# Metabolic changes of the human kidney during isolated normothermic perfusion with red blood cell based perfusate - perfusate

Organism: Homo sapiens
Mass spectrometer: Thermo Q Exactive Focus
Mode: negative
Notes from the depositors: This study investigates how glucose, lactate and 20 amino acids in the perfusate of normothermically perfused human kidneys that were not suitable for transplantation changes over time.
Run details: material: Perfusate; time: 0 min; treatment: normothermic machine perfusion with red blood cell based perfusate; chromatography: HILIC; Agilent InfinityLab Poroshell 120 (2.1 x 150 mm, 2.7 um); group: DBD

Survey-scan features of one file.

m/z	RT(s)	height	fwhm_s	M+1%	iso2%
140.986	74	6.6e4	72	-	-
238.580	74	6.5e4	4	-	-
161.935	74	4.6e4	16	-	-
248.080	74	4.2e4	10	-	-
150.002	74	3.1e4	30	-	-
238.078	75	2.7e5	3	-	-
241.145	75	7.3e4	3	-	-
254.075	75	4.9e4	14	-	-
571.111	75	3.5e4	14	-	-
598.130	75	2.8e5	17	47	31
524.112	75	2.3e5	7	45	25
507.122	75	1.5e5	7	-	-
371.120	75	1.5e5	7	20	-
287.081	75	7.0e4	24	-	-
596.156	75	6.1e4	3	-	-
223.082	75	6.0e4	16	-	-
497.092	75	3.3e4	6	-	-
522.137	75	2.9e4	5	-	-
415.146	75	7.7e4	16	-	-
126.905	75	7.2e4	39	-	-
388.155	75	6.0e4	3	-	-
261.041	75	4.3e4	12	-	-
140.009	75	4.2e4	15	-	-
600.108	75	2.9e4	2	-	-
509.119	76	4.1e4	3	-	-
218.876	76	4.0e4	35	-	-
238.964	76	3.5e4	4	-	-
150.009	77	2.3e5	18	-	-
450.093	77	1.7e5	7	40	-
357.068	77	1.4e5	17	-	-
748.165	77	1.2e5	17	-	-
447.118	77	1.2e5	5	26	-
433.102	77	1.1e5	5	32	-
526.090	77	1.0e5	3	-	-
265.181	77	4.5e4	14	-	-
423.074	77	4.2e4	2	-	-
275.132	77	3.9e4	2	-	-
121.944	77	3.8e4	14	-	-
401.112	77	3.5e4	10	-	-
820.181	77	1.3e5	8	-	-
341.073	77	1.2e5	17	23	-
357.104	77	6.6e4	15	-	-
163.062	77	5.8e4	16	-	-
817.208	77	5.7e4	6	71	81
368.081	77	5.6e4	51	-	-
221.155	77	5.2e4	6	-	-
187.023	77	4.4e4	12	-	-
731.173	77	4.3e4	12	-	-
463.113	77	4.3e4	5	-	-
173.025	77	3.5e4	6	-	-
130.957	77	2.9e4	59	-	-
891.223	77	3.7e4	5	-	-
349.055	77	3.3e4	4	-	-
373.099	78	2.1e5	4	27	19
359.083	78	1.7e5	5	-	-
376.073	78	9.6e4	5	-	-
894.197	78	7.7e4	7	68	72
235.120	78	7.1e4	73	-	-
92.021	78	5.3e4	14	-	-
419.050	78	3.7e4	4	-	-
254.221	78	3.6e4	21	-	-
268.054	78	3.3e4	4	-	-
431.123	78	3.0e4	6	-	-
746.164	78	2.2e5	17	62	-
179.056	78	2.1e5	16	-	-
327.094	78	1.2e5	12	-	-
743.190	78	1.1e5	8	73	54
821.182	78	1.0e5	8	74	35
150.013	78	9.0e4	18	-	-
367.212	78	8.8e4	4	-	-
671.172	78	6.1e4	7	-	-
92.034	78	4.8e4	69	-	-
434.067	78	4.3e4	4	-	-
527.090	78	3.9e4	6	-	-
321.062	78	3.4e4	10	-	-
139.016	78	3.0e4	63	-	-
389.094	78	1.9e5	7	23	-
452.072	78	1.7e5	4	32	-
317.071	78	1.5e5	17	-	-
669.173	78	1.4e5	8	-	-
105.038	78	1.4e5	13	-	-
749.164	78	5.9e4	12	-	-
308.060	78	5.4e4	21	-	-
247.043	78	4.6e4	13	-	-
519.103	78	4.5e4	7	-	-
255.072	78	4.2e4	12	-	-
597.153	78	4.1e4	6	-	-
93.001	78	4.0e4	9	-	-
434.266	78	3.7e4	3	-	-
803.191	78	3.6e4	10	-	-
93.019	78	3.4e4	12	-	-
507.049	78	3.2e4	3	-	-
581.102	78	2.9e4	5	-	-
302.022	79	3.2e4	4	-	-
165.099	79	5.2e4	4	-	-
227.022	79	3.1e4	6	-	-
343.106	79	5.5e4	4	-	-
136.863	79	5.4e4	12	-	-
969.215	79	3.8e4	5	-	-
237.150	79	3.3e4	3	-	-
358.068	79	3.2e4	9	-	-
259.936	79	3.1e4	8	-	-
159.919	79	2.9e4	4	-	-
300.080	80	7.3e4	6	-	-
301.077	80	5.5e4	10	-	-
529.070	80	4.5e4	5	-	-
345.031	80	4.0e4	5	-	-
333.131	80	3.9e4	70	-	-
302.055	80	3.6e4	3	-	-
448.082	80	3.0e4	8	-	-
254.961	80	2.9e4	4	-	-
285.065	80	1.7e5	3	-	-
375.275	80	4.3e4	9	-	-
267.153	80	3.7e4	9	-	-
468.067	80	3.6e4	4	-	-
275.036	80	3.6e4	2	-	-
213.150	80	3.4e4	4	-	-
180.956	80	3.2e4	9	-	-
191.108	80	4.8e4	29	-	-
105.019	80	3.7e4	11	-	-
144.111	80	3.2e4	5	-	-
141.011	81	2.6e5	12	-	-
143.008	81	8.1e4	10	-	-
255.054	81	7.7e4	4	-	-
152.986	81	6.1e4	3	-	-
197.118	81	4.5e4	7	-	-
156.944	81	3.0e4	1	-	-
140.009	81	3.6e4	5	-	-
185.996	81	5.5e4	5	-	-
333.228	82	6.0e4	8	-	-
156.103	82	3.2e4	5	-	-
401.040	82	2.9e4	10	-	-
153.103	82	1.7e5	10	-	-
213.124	82	1.1e5	8	-	-
225.069	83	1.7e5	3	30	-
119.947	83	9.2e4	22	-	-
120.035	83	6.7e4	73	-	-
196.904	83	4.9e4	3	-	-
118.005	83	4.2e4	24	-	-
519.103	83	2.9e4	1	-	-
672.147	83	2.6e5	17	53	41
729.175	83	6.9e4	19	-	-
331.070	83	5.8e4	3	-	-
818.207	83	3.2e4	3	-	-
581.140	83	1.7e5	18	-	-
209.067	83	6.3e4	12	-	-
312.932	83	3.3e4	3	-	-
139.016	84	4.0e4	3	-	-
199.134	84	3.0e4	3	-	-
327.180	84	3.0e4	4	-	-
446.139	84	3.0e4	6	-	-
269.033	84	3.0e4	11	-	-
180.078	84	3.9e4	8	-	-
445.199	84	3.4e4	3	-	-
299.201	85	1.8e5	3	30	-
111.000	85	2.9e4	16	-	-
188.986	85	9.0e4	22	-	-
230.013	85	7.5e4	6	-	-
148.906	85	3.7e4	5	-	-
149.064	85	3.2e4	10	-	-
446.085	85	2.2e5	18	-	-
327.232	85	1.9e5	6	26	-
211.046	85	1.4e5	9	-	-
309.279	85	1.3e5	6	-	-
168.037	85	1.3e5	18	-	-
655.158	85	1.2e5	19	-	-
595.155	85	1.2e5	9	-	-
164.983	85	8.5e4	12	-	-
582.140	85	8.4e4	10	-	-
329.248	85	7.2e4	5	-	-
505.105	85	6.7e4	7	-	-
657.156	85	6.6e4	6	-	-
583.138	85	5.9e4	15	-	-
74.033	85	5.1e4	83	-	-
161.072	85	4.4e4	71	-	-
169.034	85	4.3e4	13	-	-
434.103	85	4.2e4	3	-	-
181.917	85	3.4e4	5	-	-
509.119	85	3.1e4	4	-	-
267.054	86	2.0e5	19	-	-
305.248	86	1.8e5	6	-	-
447.082	86	1.4e5	17	-	-
415.092	86	8.8e4	10	-	-
238.963	86	7.1e4	6	-	-
164.985	86	7.0e4	6	-	-
206.929	86	6.9e4	16	-	-
730.175	86	4.7e4	6	-	-
397.332	86	3.4e4	2	-	-
167.044	86	2.0e5	17	-	-
96.986	86	8.4e4	18	-	-
74.991	86	4.6e4	9	-	-
153.992	86	4.2e4	24	-	-
300.043	86	6.8e4	15	-	-
221.155	86	5.0e4	5	-	-
359.010	86	4.8e4	14	-	-
361.026	86	4.2e4	2	-	-
168.041	87	9.5e4	18	-	-
344.244	87	4.5e4	4	-	-
207.088	87	4.4e4	15	-	-
302.220	87	3.8e4	2	-	-
